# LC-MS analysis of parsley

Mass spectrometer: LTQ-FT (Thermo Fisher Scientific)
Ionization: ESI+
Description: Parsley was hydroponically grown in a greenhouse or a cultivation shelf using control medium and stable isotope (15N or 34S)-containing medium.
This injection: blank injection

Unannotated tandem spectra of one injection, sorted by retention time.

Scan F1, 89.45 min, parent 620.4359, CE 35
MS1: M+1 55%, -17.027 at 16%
491.2266 [5]; 561.4936 [10]; 563.3599 [4]; 603.6406 [25]; 604.2627 [100]

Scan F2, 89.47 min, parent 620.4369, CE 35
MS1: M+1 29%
277.2594 [6]; 321.1652 [5]; 491.1631 [8]; 603.2469 [100]

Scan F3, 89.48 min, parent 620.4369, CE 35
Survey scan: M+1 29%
277.1423 [8]; 278.2713 [4]; 492.1801 [7]; 516.1146 [4]; 561.3626 [6]; 585.5220 [5]; 603.5433 [28]; 604.2344 [100]

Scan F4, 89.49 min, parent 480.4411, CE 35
168.9856 [13]; 308.1085 [23]; 392.2738 [15]; 418.3289 [27]; 420.4512 [17]; 422.4107 [26]; 431.4374 [14]; 434.4951 [28]; 445.2734 [27]; 462.3380 [100]

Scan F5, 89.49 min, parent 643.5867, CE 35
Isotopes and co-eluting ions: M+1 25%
309.0312 [37]; 365.0728 [41]; 495.0436 [48]; 561.7130 [42]; 577.1978 [60]; 584.5457 [41]; 609.4716 [83]; 612.3607 [85]; 626.5797 [100]; 627.2901 [37]

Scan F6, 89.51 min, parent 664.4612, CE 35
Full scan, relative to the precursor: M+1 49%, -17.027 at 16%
277.2589 [9]; 535.2883 [5]; 559.2057 [4]; 603.3818 [4]; 647.2254 [100]

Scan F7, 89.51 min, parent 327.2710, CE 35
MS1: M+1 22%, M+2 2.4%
174.9462 [5]; 180.9729 [5]; 196.9456 [6]; 215.2296 [5]; 250.9682 [17]; 252.8847 [30]; 255.1775 [13]; 269.1929 [4]; 298.1505 [5]; 311.1928 [100]

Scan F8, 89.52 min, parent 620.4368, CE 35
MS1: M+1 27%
492.2866 [5]; 561.3641 [6]; 603.1850 [10]; 604.2210 [100]

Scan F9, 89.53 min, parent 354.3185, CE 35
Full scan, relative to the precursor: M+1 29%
295.3551 [9]; 313.1313 [100]; 330.9424 [40]; 336.2837 [82]

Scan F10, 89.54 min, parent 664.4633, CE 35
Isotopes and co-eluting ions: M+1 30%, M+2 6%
265.1472 [4]; 277.2787 [7]; 321.0465 [5]; 535.1249 [7]; 647.1904 [100]

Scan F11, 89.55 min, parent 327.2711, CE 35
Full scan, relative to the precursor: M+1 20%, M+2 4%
123.0787 [5]; 174.9996 [5]; 181.0681 [6]; 251.0253 [17]; 252.9712 [25]; 255.2151 [14]; 283.2824 [5]; 292.9201 [6]; 297.2492 [7]; 311.1975 [100]

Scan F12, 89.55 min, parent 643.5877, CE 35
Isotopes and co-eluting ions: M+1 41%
397.2601 [20]; 427.1003 [18]; 495.4134 [23]; 513.6180 [23]; 527.3593 [17]; 530.9367 [22]; 569.2222 [39]; 608.4161 [20]; 611.4233 [17]; 625.2834 [100]

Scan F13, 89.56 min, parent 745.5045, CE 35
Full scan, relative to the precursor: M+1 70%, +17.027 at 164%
353.2441 [31]; 447.2365 [35]; 475.2698 [39]; 555.2513 [30]; 573.6437 [35]; 611.8137 [30]; 615.6218 [45]; 657.3656 [31]; 687.4133 [40]; 727.5472 [100]

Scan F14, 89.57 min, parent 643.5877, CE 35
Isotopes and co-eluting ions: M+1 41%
235.1690 [30]; 252.9959 [30]; 284.0678 [27]; 369.0482 [27]; 435.3119 [23]; 452.9303 [23]; 455.7415 [64]; 587.1862 [30]; 608.7094 [100]; 626.2332 [79]

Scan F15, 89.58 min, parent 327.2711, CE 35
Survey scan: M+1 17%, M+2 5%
176.9972 [5]; 196.9138 [10]; 229.1140 [5]; 251.1762 [11]; 252.9057 [33]; 255.1414 [18]; 269.1724 [5]; 282.9565 [7]; 297.2749 [6]; 311.2598 [100]

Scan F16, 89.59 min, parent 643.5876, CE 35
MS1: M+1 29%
267.1736 [30]; 310.0923 [50]; 321.2520 [34]; 337.0703 [28]; 350.8640 [44]; 367.2390 [50]; 529.4465 [28]; 569.3635 [52]; 606.6426 [30]; 625.5312 [100]

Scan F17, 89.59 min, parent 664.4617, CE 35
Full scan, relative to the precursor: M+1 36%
277.2839 [6]; 535.2802 [5]; 647.3437 [100]

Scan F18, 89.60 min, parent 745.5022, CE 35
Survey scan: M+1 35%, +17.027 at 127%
483.3234 [29]; 517.4817 [29]; 556.9911 [21]; 557.7603 [22]; 573.3999 [57]; 627.4811 [22]; 636.2356 [27]; 685.3669 [61]; 709.9559 [35]; 727.5493 [100]

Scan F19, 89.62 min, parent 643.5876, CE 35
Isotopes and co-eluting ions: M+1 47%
357.1295 [43]; 437.3196 [60]; 479.3338 [39]; 511.2329 [69]; 562.3172 [35]; 569.3884 [64]; 585.4777 [61]; 608.1654 [100]; 609.5443 [35]; 625.7484 [90]

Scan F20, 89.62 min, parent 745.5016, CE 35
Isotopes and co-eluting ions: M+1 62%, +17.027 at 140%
337.3190 [39]; 471.2261 [47]; 557.4324 [46]; 573.3458 [100]; 615.3078 [93]; 685.4802 [77]; 699.4821 [35]; 713.1890 [49]; 727.0721 [64]; 727.8260 [59]

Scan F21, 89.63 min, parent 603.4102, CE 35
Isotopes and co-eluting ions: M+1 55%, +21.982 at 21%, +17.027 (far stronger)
208.9262 [30]; 233.1910 [38]; 265.0436 [25]; 277.1782 [100]; 320.9760 [59]; 491.1039 [34]; 515.3742 [49]; 543.2761 [67]; 559.1752 [43]; 585.3991 [97]

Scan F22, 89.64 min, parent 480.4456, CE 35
175.1446 [26]; 307.3483 [34]; 334.1502 [25]; 335.2082 [25]; 348.3094 [20]; 376.3081 [22]; 420.0872 [83]; 445.1064 [46]; 462.5020 [100]; 463.2323 [37]

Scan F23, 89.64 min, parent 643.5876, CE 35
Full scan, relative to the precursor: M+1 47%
237.1436 [18]; 265.1460 [28]; 447.3719 [28]; 512.2567 [18]; 585.1619 [45]; 595.3820 [40]; 599.3228 [27]; 608.9158 [18]; 625.8655 [43]; 627.1436 [100]

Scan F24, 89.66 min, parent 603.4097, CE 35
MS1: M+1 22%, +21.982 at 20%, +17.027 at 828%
255.1755 [65]; 264.8755 [29]; 303.2929 [24]; 321.1549 [34]; 471.4620 [25]; 491.1277 [47]; 559.3101 [43]; 567.4739 [25]; 568.3998 [28]; 585.4730 [100]

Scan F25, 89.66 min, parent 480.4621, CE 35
278.1593 [17]; 279.1257 [24]; 349.2954 [17]; 406.3862 [27]; 416.9419 [20]; 434.1821 [22]; 444.2710 [67]; 445.7683 [19]; 462.2636 [100]; 463.2519 [59]

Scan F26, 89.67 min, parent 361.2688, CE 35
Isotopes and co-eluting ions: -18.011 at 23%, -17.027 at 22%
254.9937 [6]; 265.2800 [5]; 280.3122 [9]; 287.2092 [5]; 298.2279 [100]; 301.1287 [7]; 303.0359 [11]; 329.9903 [4]; 343.2722 [63]; 351.9265 [8]

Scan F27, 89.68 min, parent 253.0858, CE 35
137.1099 [11]; 151.0010 [100]; 191.1561 [12]; 195.1254 [16]; 197.0743 [14]; 199.1674 [11]; 217.2579 [14]; 224.9931 [14]; 234.9954 [93]; 238.1421 [14]

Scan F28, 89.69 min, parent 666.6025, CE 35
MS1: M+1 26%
356.2993 [12]; 480.6920 [11]; 519.4146 [16]; 536.4406 [19]; 606.6763 [15]; 609.2521 [11]; 620.4418 [16]; 622.5607 [15]; 648.3176 [100]; 649.1907 [71]

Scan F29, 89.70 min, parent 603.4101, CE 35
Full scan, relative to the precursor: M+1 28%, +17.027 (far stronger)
277.1690 [72]; 279.1662 [27]; 303.2227 [28]; 321.2346 [30]; 415.2491 [25]; 491.0487 [62]; 515.2458 [62]; 529.4198 [30]; 559.1922 [81]; 585.3298 [100]

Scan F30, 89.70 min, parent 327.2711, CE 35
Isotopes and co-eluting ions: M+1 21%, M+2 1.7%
128.9899 [4]; 228.1922 [5]; 292.1904 [8]; 297.2345 [5]; 309.1029 [5]; 310.2217 [100]; 311.1030 [5]
